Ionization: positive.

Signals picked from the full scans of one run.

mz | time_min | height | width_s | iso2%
434.346 | 16.40 | 4.4e1 | 7 | -
714.643 | 16.40 | 3.7e1 | 5 | -
365.279 | 16.40 | 3.7e1 | 6 | -
621.387 | 16.40 | 3.5e1 | 5 | -
636.598 | 16.41 | 1.3e2 | 14 | -
642.537 | 16.41 | 1.3e2 | 5 | -
612.495 | 16.41 | 1.2e2 | 6 | -
563.504 | 16.41 | 1.1e2 | 11 | -
527.408 | 16.41 | 1.1e2 | 4 | -
493.415 | 16.41 | 1.0e2 | 5 | -
547.470 | 16.41 | 9.0e1 | 8 | -
587.496 | 16.41 | 8.5e1 | 9 | -
645.571 | 16.41 | 7.0e1 | 3 | -
672.495 | 16.41 | 6.4e1 | 7 | -
313.225 | 16.41 | 5.9e1 | 19 | -
352.292 | 16.41 | 5.1e1 | 9 | -
434.353 | 16.41 | 3.8e1 | 5 | -
630.562 | 16.41 | 1.2e2 | 12 | -
591.522 | 16.41 | 1.1e2 | 3 | -
838.556 | 16.41 | 1.0e2 | 7 | -
447.341 | 16.41 | 9.5e1 | 18 | -
598.486 | 16.41 | 8.9e1 | 11 | -
668.577 | 16.41 | 8.2e1 | 3 | -
698.584 | 16.41 | 7.3e1 | 5 | -
659.481 | 16.41 | 6.8e1 | 8 | -
488.378 | 16.41 | 6.8e1 | 5 | -
597.582 | 16.41 | 5.2e1 | 11 | -
458.338 | 16.41 | 4.1e1 | 6 | -
430.313 | 16.41 | 3.5e1 | 3 | -
653.648 | 16.41 | 3.2e1 | 6 | -
551.506 | 16.42 | 1.3e2 | 13 | -
441.344 | 16.42 | 1.2e2 | 8 | -
575.491 | 16.42 | 1.2e2 | 4 | -
561.489 | 16.42 | 9.6e1 | 6 | -
621.587 | 16.42 | 8.6e1 | 8 | -
664.636 | 16.42 | 8.5e1 | 8 | -
633.570 | 16.42 | 8.3e1 | 5 | -
436.371 | 16.42 | 7.8e1 | 5 | -
367.294 | 16.42 | 7.0e1 | 10 | -
394.329 | 16.42 | 6.6e1 | 21 | -
408.337 | 16.42 | 6.3e1 | 5 | -
470.452 | 16.42 | 6.0e1 | 5 | -
803.586 | 16.42 | 5.3e1 | 7 | -
429.302 | 16.42 | 5.1e1 | 3 | -
354.272 | 16.42 | 5.1e1 | 14 | -
582.445 | 16.42 | 4.8e1 | 6 | -
716.655 | 16.42 | 4.5e1 | 8 | -
182.187 | 16.42 | 3.2e1 | 9 | -
558.457 | 16.43 | 1.2e2 | 30 | -
479.409 | 16.43 | 9.1e1 | 14 | -
450.382 | 16.43 | 8.9e1 | 12 | -
451.374 | 16.43 | 8.5e1 | 8 | -
644.580 | 16.43 | 8.5e1 | 4 | -
439.378 | 16.43 | 8.2e1 | 6 | -
470.441 | 16.43 | 6.2e1 | 10 | -
409.342 | 16.43 | 4.7e1 | 10 | -
556.427 | 16.44 | 1.3e2 | 6 | -
628.524 | 16.44 | 1.3e2 | 8 | -
461.360 | 16.44 | 9.4e1 | 12 | -
684.562 | 16.44 | 9.3e1 | 3 | -
698.569 | 16.44 | 8.2e1 | 3 | -
730.419 | 16.44 | 7.2e1 | 5 | -
675.610 | 16.44 | 6.6e1 | 8 | -
696.603 | 16.44 | 5.9e1 | 3 | -
561.386 | 16.44 | 5.8e1 | 3 | -
291.242 | 16.44 | 5.4e1 | 9 | -
846.593 | 16.44 | 5.2e1 | 4 | -
791.567 | 16.44 | 4.7e1 | 11 | -
619.405 | 16.44 | 4.1e1 | 5 | -
557.432 | 16.45 | 1.3e2 | 8 | -
521.449 | 16.45 | 1.2e2 | 18 | -
607.560 | 16.45 | 1.1e2 | 4 | -
553.520 | 16.45 | 1.0e2 | 15 | -
543.417 | 16.45 | 9.9e1 | 5 | -
626.509 | 16.45 | 8.7e1 | 6 | -
475.374 | 16.45 | 8.0e1 | 7 | -
809.510 | 16.45 | 7.2e1 | 6 | -
668.561 | 16.45 | 7.1e1 | 3 | -
791.549 | 16.45 | 6.0e1 | 6 | -
433.329 | 16.45 | 6.0e1 | 4 | -
422.348 | 16.45 | 5.8e1 | 4 | -
834.585 | 16.45 | 5.7e1 | 8 | -
795.529 | 16.45 | 5.7e1 | 6 | -
336.285 | 16.45 | 5.4e1 | 5 | -
407.319 | 16.45 | 4.5e1 | 7 | -
403.283 | 16.45 | 3.9e1 | 5 | -
605.538 | 16.46 | 1.2e2 | 4 | -
477.389 | 16.46 | 9.4e1 | 8 | -
449.363 | 16.46 | 9.2e1 | 5 | -
746.527 | 16.46 | 8.6e1 | 24 | -
505.424 | 16.46 | 8.4e1 | 5 | -
758.552 | 16.46 | 7.7e1 | 5 | -
644.467 | 16.46 | 6.8e1 | 4 | -
476.393 | 16.46 | 6.7e1 | 7 | -
412.357 | 16.46 | 5.3e1 | 7 | -
663.440 | 16.46 | 4.1e1 | 4 | -
630.554 | 16.46 | 1.2e2 | 23 | -
646.588 | 16.46 | 1.2e2 | 9 | -
662.615 | 16.46 | 1.1e2 | 6 | -
643.521 | 16.46 | 9.0e1 | 6 | -
273.156 | 16.46 | 8.9e1 | 5 | -
569.435 | 16.46 | 5.7e1 | 10 | -
611.595 | 16.46 | 5.5e1 | 5 | -
672.615 | 16.46 | 5.2e1 | 6 | -
667.549 | 16.46 | 5.0e1 | 7 | -
651.630 | 16.46 | 4.8e1 | 5 | -
526.507 | 16.47 | 1.2e2 | 24 | -
615.458 | 16.47 | 1.0e2 | 3 | -
726.589 | 16.47 | 6.6e1 | 6 | -
597.470 | 16.47 | 5.4e1 | 3 | -
504.425 | 16.48 | 1.0e2 | 8 | -
380.307 | 16.48 | 9.0e1 | 14 | -
467.406 | 16.48 | 8.3e1 | 6 | -
497.459 | 16.48 | 7.2e1 | 7 | -
397.321 | 16.48 | 6.4e1 | 17 | -
139.985 | 16.48 | 3.6e1 | 7 | -
584.476 | 16.49 | 9.9e1 | 6 | -
716.514 | 16.49 | 6.0e1 | 5 | -
742.583 | 16.49 | 5.3e1 | 4 | -
102.089 | 16.49 | 4.6e1 | 7 | -
497.354 | 16.49 | 3.9e1 | 4 | -
542.410 | 16.50 | 1.3e2 | 10 | -
644.566 | 16.50 | 1.1e2 | 2 | -
623.561 | 16.50 | 1.0e2 | 4 | -
674.621 | 16.50 | 8.9e1 | 20 | -
515.403 | 16.50 | 8.3e1 | 28 | -
459.326 | 16.50 | 8.3e1 | 4 | -
466.409 | 16.50 | 7.9e1 | 4 | -
488.384 | 16.50 | 7.0e1 | 8 | -
217.098 | 16.50 | 5.8e1 | 15 | -
355.280 | 16.50 | 5.5e1 | 3 | -
368.294 | 16.50 | 4.4e1 | 5 | -
353.280 | 16.50 | 3.9e1 | 9 | -
142.096 | 16.50 | 3.6e1 | 9 | -
431.311 | 16.50 | 3.2e1 | 4 | -
593.536 | 16.51 | 1.3e2 | 7 | -
581.541 | 16.51 | 1.0e2 | 6 | -
366.304 | 16.51 | 9.4e1 | 34 | -
501.382 | 16.51 | 8.3e1 | 5 | -
699.563 | 16.51 | 7.3e1 | 3 | -
638.520 | 16.51 | 6.0e1 | 6 | -
392.293 | 16.51 | 4.6e1 | 5 | -
772.575 | 16.51 | 4.5e1 | 8 | -
514.507 | 16.51 | 4.1e1 | 12 | -
570.570 | 16.51 | 4.0e1 | 7 | -
661.458 | 16.52 | 1.4e2 | 5 | -
636.598 | 16.52 | 1.3e2 | 4 | -
607.551 | 16.52 | 1.2e2 | 4 | -
598.489 | 16.52 | 1.1e2 | 3 | -
629.505 | 16.52 | 1.1e2 | 6 | -
527.408 | 16.52 | 1.0e2 | 15 | -
567.531 | 16.52 | 9.9e1 | 5 | -
465.378 | 16.52 | 9.5e1 | 3 | -
619.566 | 16.52 | 9.0e1 | 12 | -
493.418 | 16.52 | 8.8e1 | 2 | -
704.647 | 16.52 | 6.4e1 | 10 | -
486.369 | 16.52 | 6.4e1 | 12 | -
728.543 | 16.52 | 6.4e1 | 5 | -
660.452 | 16.52 | 5.5e1 | 5 | -
535.470 | 16.52 | 1.2e2 | 9 | -
558.470 | 16.52 | 1.1e2 | 8 | -
557.430 | 16.52 | 1.0e2 | 5 | -
595.559 | 16.52 | 9.8e1 | 7 | -
498.372 | 16.52 | 9.7e1 | 6 | -
684.560 | 16.52 | 8.9e1 | 4 | -
517.419 | 16.52 | 8.7e1 | 3 | -
627.499 | 16.52 | 8.7e1 | 6 | -
502.400 | 16.52 | 6.8e1 | 17 | -
476.389 | 16.52 | 6.7e1 | 3 | -
649.610 | 16.52 | 5.9e1 | 5 | -
677.434 | 16.52 | 5.9e1 | 5 | -
674.478 | 16.52 | 4.7e1 | 7 | -
547.361 | 16.52 | 4.4e1 | 3 | -
182.184 | 16.52 | 3.4e1 | 4 | -
645.527 | 16.53 | 1.1e2 | 4 | -
735.420 | 16.53 | 1.1e2 | 5 | -
377.285 | 16.53 | 7.7e1 | 3 | -
925.208 | 16.53 | 6.5e1 | 4 | -
596.465 | 16.53 | 6.2e1 | 4 | -
422.348 | 16.53 | 6.1e1 | 4 | -
706.669 | 16.53 | 5.4e1 | 11 | -
740.583 | 16.53 | 5.2e1 | 7 | -
457.339 | 16.53 | 5.2e1 | 4 | -
759.582 | 16.53 | 3.9e1 | 3 | -
757.395 | 16.53 | 3.5e1 | 2 | -
702.510 | 16.54 | 1.4e2 | 25 | 31
551.497 | 16.54 | 1.3e2 | 13 | -
684.550 | 16.54 | 1.0e2 | 4 | -
644.457 | 16.54 | 7.1e1 | 6 | -
686.604 | 16.54 | 6.9e1 | 5 | -
399.281 | 16.54 | 6.6e1 | 5 | -
924.220 | 16.54 | 5.8e1 | 9 | -
661.607 | 16.54 | 5.6e1 | 3 | -
371.259 | 16.54 | 5.2e1 | 5 | -
381.306 | 16.54 | 5.1e1 | 15 | -
611.604 | 16.54 | 4.9e1 | 8 | -
434.347 | 16.54 | 4.8e1 | 2 | -
403.289 | 16.54 | 4.6e1 | 4 | -
876.628 | 16.54 | 4.0e1 | 3 | -
195.116 | 16.54 | 3.7e1 | 4 | -
655.186 | 16.54 | 3.6e1 | 6 | -
379.289 | 16.55 | 1.2e2 | 36 | -
480.418 | 16.55 | 1.2e2 | 3 | -
610.578 | 16.55 | 1.1e2 | 4 | -
575.491 | 16.55 | 1.1e2 | 4 | -
499.380 | 16.55 | 9.8e1 | 8 | -
635.570 | 16.55 | 9.4e1 | 6 | -
473.346 | 16.55 | 8.9e1 | 4 | -
495.434 | 16.55 | 8.7e1 | 3 | -
513.391 | 16.55 | 8.5e1 | 6 | -
102.081 | 16.55 | 7.6e1 | 4 | -
616.430 | 16.55 | 7.3e1 | 9 | -
556.553 | 16.55 | 6.0e1 | 16 | -
663.421 | 16.55 | 5.6e1 | 5 | -
662.457 | 16.55 | 5.6e1 | 11 | -
651.611 | 16.55 | 5.4e1 | 5 | -
354.272 | 16.55 | 5.4e1 | 4 | -
408.343 | 16.55 | 5.3e1 | 9 | -
653.514 | 16.55 | 5.2e1 | 6 | -
670.536 | 16.56 | 1.4e2 | 10 | -
603.516 | 16.56 | 1.1e2 | 4 | -
541.419 | 16.56 | 8.3e1 | 11 | -
698.572 | 16.56 | 8.2e1 | 6 | -
688.624 | 16.56 | 6.6e1 | 7 | -
630.442 | 16.56 | 5.5e1 | 4 | -
402.278 | 16.56 | 4.8e1 | 7 | -
355.286 | 16.56 | 4.6e1 | 3 | -
633.399 | 16.56 | 4.5e1 | 4 | -
602.529 | 16.57 | 1.3e2 | 3 | -
579.527 | 16.57 | 1.3e2 | 4 | -
523.468 | 16.57 | 1.2e2 | 17 | -
518.436 | 16.57 | 1.2e2 | 14 | -
571.441 | 16.57 | 1.1e2 | 10 | -
465.386 | 16.57 | 9.4e1 | 4 | -
423.337 | 16.57 | 8.9e1 | 12 | -
621.575 | 16.57 | 8.8e1 | 4 | -
555.425 | 16.57 | 8.4e1 | 9 | -
451.365 | 16.57 | 8.3e1 | 5 | -
692.649 | 16.57 | 6.4e1 | 4 | -
667.529 | 16.57 | 6.3e1 | 9 | -
677.625 | 16.57 | 4.7e1 | 4 | -
358.252 | 16.57 | 3.3e1 | 3 | -
512.388 | 16.57 | 1.2e2 | 36 | -
582.468 | 16.57 | 1.0e2 | 5 | -
667.161 | 16.57 | 9.6e1 | 4 | -
503.394 | 16.57 | 9.0e1 | 5 | -
668.173 | 16.57 | 8.8e1 | 2 | -
437.363 | 16.57 | 8.8e1 | 6 | -
583.462 | 16.57 | 7.5e1 | 4 | -
692.665 | 16.57 | 6.4e1 | 6 | -
377.289 | 16.57 | 6.2e1 | 4 | -
702.650 | 16.57 | 6.0e1 | 5 | -
773.575 | 16.57 | 3.6e1 | 5 | -
338.327 | 16.57 | 3.3e1 | 8 | -
577.515 | 16.58 | 1.0e2 | 3 | -
669.163 | 16.58 | 8.2e1 | 3 | -
690.651 | 16.58 | 6.4e1 | 5 | -
399.290 | 16.58 | 6.1e1 | 5 | -
707.466 | 16.58 | 5.8e1 | 9 | -
654.179 | 16.58 | 5.8e1 | 10 | -
554.427 | 16.58 | 5.7e1 | 3 | -
758.558 | 16.58 | 4.2e1 | 4 | -
345.230 | 16.58 | 4.1e1 | 4 | -
493.418 | 16.59 | 1.0e2 | 7 | -
561.483 | 16.59 | 8.9e1 | 4 | -
504.418 | 16.59 | 8.6e1 | 9 | -
712.599 | 16.59 | 7.0e1 | 6 | -
533.351 | 16.59 | 6.9e1 | 9 | -
545.450 | 16.59 | 6.7e1 | 4 | -
462.384 | 16.59 | 6.0e1 | 7 | -
765.473 | 16.59 | 3.4e1 | 4 | -
607.540 | 16.60 | 1.4e2 | 7 | -
532.453 | 16.60 | 1.3e2 | 4 | -
626.169 | 16.60 | 1.1e2 | 9 | -
644.571 | 16.60 | 1.1e2 | 4 | -
463.372 | 16.60 | 1.0e2 | 18 | -
595.566 | 16.60 | 8.1e1 | 4 | -
716.533 | 16.60 | 6.4e1 | 4 | -
462.374 | 16.60 | 6.2e1 | 3 | -
567.429 | 16.60 | 5.3e1 | 4 | -
527.507 | 16.60 | 4.9e1 | 9 | -
717.515 | 16.60 | 4.9e1 | 6 | -
584.590 | 16.60 | 3.3e1 | 5 | -
568.561 | 16.61 | 1.0e2 | 2 | -
676.620 | 16.61 | 1.0e2 | 16 | -
436.370 | 16.61 | 8.9e1 | 3 | -
686.616 | 16.61 | 5.9e1 | 6 | -
732.530 | 16.61 | 5.3e1 | 5 | -
541.522 | 16.61 | 5.0e1 | 6 | -
500.496 | 16.61 | 3.8e1 | 3 | -
708.697 | 16.61 | 3.6e1 | 5 | -
507.439 | 16.62 | 1.2e2 | 4 | -
650.617 | 16.62 | 1.0e2 | 3 | -
519.436 | 16.62 | 9.9e1 | 25 | -
419.335 | 16.62 | 8.3e1 | 5 | -
502.393 | 16.62 | 7.7e1 | 5 | -
658.592 | 16.62 | 7.6e1 | 12 | -
638.626 | 16.62 | 7.1e1 | 6 | -
609.480 | 16.62 | 6.5e1 | 5 | -
672.604 | 16.62 | 6.3e1 | 6 | -
381.310 | 16.62 | 6.0e1 | 4 | -
788.258 | 16.62 | 4.6e1 | 3 | -
898.725 | 16.62 | 3.7e1 | 6 | -
481.411 | 16.63 | 1.2e2 | 5 | -
450.387 | 16.63 | 1.0e2 | 7 | -
466.398 | 16.63 | 9.7e1 | 10 | -
463.379 | 16.63 | 9.6e1 | 7 | -
598.497 | 16.63 | 9.1e1 | 6 | -
464.389 | 16.63 | 9.1e1 | 3 | -
619.560 | 16.63 | 8.6e1 | 3 | -
664.628 | 16.63 | 8.1e1 | 4 | -
589.523 | 16.63 | 7.4e1 | 6 | -
380.315 | 16.63 | 6.5e1 | 4 | -
675.631 | 16.63 | 5.1e1 | 4 | -
427.375 | 16.63 | 4.0e1 | 5 | -
195.118 | 16.63 | 3.2e1 | 6 | -
537.478 | 16.63 | 1.3e2 | 5 | -
631.528 | 16.63 | 1.0e2 | 4 | -
455.350 | 16.63 | 7.0e1 | 5 | -
649.606 | 16.63 | 5.6e1 | 4 | -
601.505 | 16.64 | 7.7e1 | 6 | -
497.462 | 16.64 | 6.1e1 | 10 | -
666.645 | 16.64 | 5.7e1 | 9 | -
474.369 | 16.64 | 5.6e1 | 11 | -
793.530 | 16.64 | 5.5e1 | 7 | -
407.317 | 16.64 | 5.4e1 | 12 | -
645.580 | 16.64 | 5.4e1 | 9 | -
444.325 | 16.64 | 4.4e1 | 3 | -
615.143 | 16.64 | 3.9e1 | 3 | -
456.425 | 16.64 | 3.5e1 | 4 | -
795.508 | 16.64 | 3.5e1 | 3 | -
436.360 | 16.65 | 1.2e2 | 9 | -
684.559 | 16.65 | 1.0e2 | 6 | -
261.139 | 16.65 | 9.3e1 | 4 | -
501.377 | 16.65 | 8.6e1 | 10 | -
585.479 | 16.65 | 8.2e1 | 4 | -
397.320 | 16.65 | 7.4e1 | 7 | -
652.638 | 16.65 | 7.0e1 | 10 | -
435.352 | 16.65 | 6.5e1 | 3 | -
457.335 | 16.65 | 6.2e1 | 15 | -
597.590 | 16.65 | 4.9e1 | 5 | -
532.447 | 16.66 | 1.1e2 | 7 | -
475.369 | 16.66 | 9.7e1 | 21 | -
415.285 | 16.66 | 9.4e1 | 12 | -
459.328 | 16.66 | 8.5e1 | 3 | -
633.578 | 16.66 | 8.2e1 | 5 | -
837.559 | 16.66 | 5.0e1 | 6 | -
291.241 | 16.66 | 4.8e1 | 8 | -
113.130 | 16.66 | 3.8e1 | 3 | -
429.226 | 16.67 | 1.0e2 | 5 | -
437.355 | 16.67 | 1.0e2 | 9 | -
516.420 | 16.67 | 8.1e1 | 13 | -
672.507 | 16.67 | 7.0e1 | 5 | -
690.632 | 16.67 | 6.5e1 | 5 | -
377.288 | 16.67 | 6.4e1 | 12 | -
533.346 | 16.67 | 6.3e1 | 5 | -
367.293 | 16.67 | 6.0e1 | 13 | -
403.282 | 16.67 | 5.2e1 | 12 | -
420.352 | 16.67 | 4.6e1 | 4 | -
424.353 | 16.68 | 1.0e2 | 13 | -
423.332 | 16.68 | 9.1e1 | 15 | -
726.597 | 16.68 | 7.2e1 | 12 | -
749.507 | 16.68 | 6.5e1 | 6 | -
638.518 | 16.68 | 5.4e1 | 6 | -
695.540 | 16.68 | 5.3e1 | 4 | -
589.504 | 16.68 | 1.2e2 | 3 | -
591.526 | 16.68 | 1.1e2 | 5 | -
479.400 | 16.68 | 1.1e2 | 4 | -
584.461 | 16.68 | 1.0e2 | 5 | -
415.276 | 16.68 | 9.5e1 | 3 | -
617.539 | 16.68 | 7.4e1 | 4 | -
411.338 | 16.68 | 6.6e1 | 5 | -
658.605 | 16.68 | 5.8e1 | 6 | -
800.581 | 16.68 | 3.4e1 | 4 | -
603.523 | 16.69 | 9.9e1 | 6 | -
394.308 | 16.69 | 9.6e1 | 6 | -
609.574 | 16.69 | 8.5e1 | 3 | -
644.450 | 16.69 | 5.6e1 | 3 | -
692.648 | 16.69 | 5.4e1 | 3 | -
433.327 | 16.69 | 5.3e1 | 13 | -
570.563 | 16.69 | 4.8e1 | 8 | -
688.497 | 16.69 | 4.5e1 | 3 | -
182.188 | 16.69 | 3.5e1 | 7 | -
454.355 | 16.70 | 1.4e2 | 8 | -
615.477 | 16.70 | 1.2e2 | 3 | -
512.394 | 16.70 | 1.2e2 | 12 | -
640.537 | 16.70 | 1.1e2 | 6 | -
619.556 | 16.70 | 1.1e2 | 5 | -
675.600 | 16.70 | 6.7e1 | 4 | -
462.377 | 16.70 | 6.4e1 | 5 | -
542.537 | 16.70 | 4.3e1 | 12 | -
336.286 | 16.70 | 4.3e1 | 4 | -
714.655 | 16.70 | 3.4e1 | 4 | -
636.603 | 16.71 | 1.3e2 | 6 | -
579.527 | 16.71 | 1.2e2 | 6 | -
540.523 | 16.71 | 1.1e2 | 8 | -
595.563 | 16.71 | 1.1e2 | 15 | -
504.427 | 16.71 | 9.5e1 | 5 | -
415.282 | 16.71 | 9.0e1 | 5 | -
477.389 | 16.71 | 8.6e1 | 8 | -
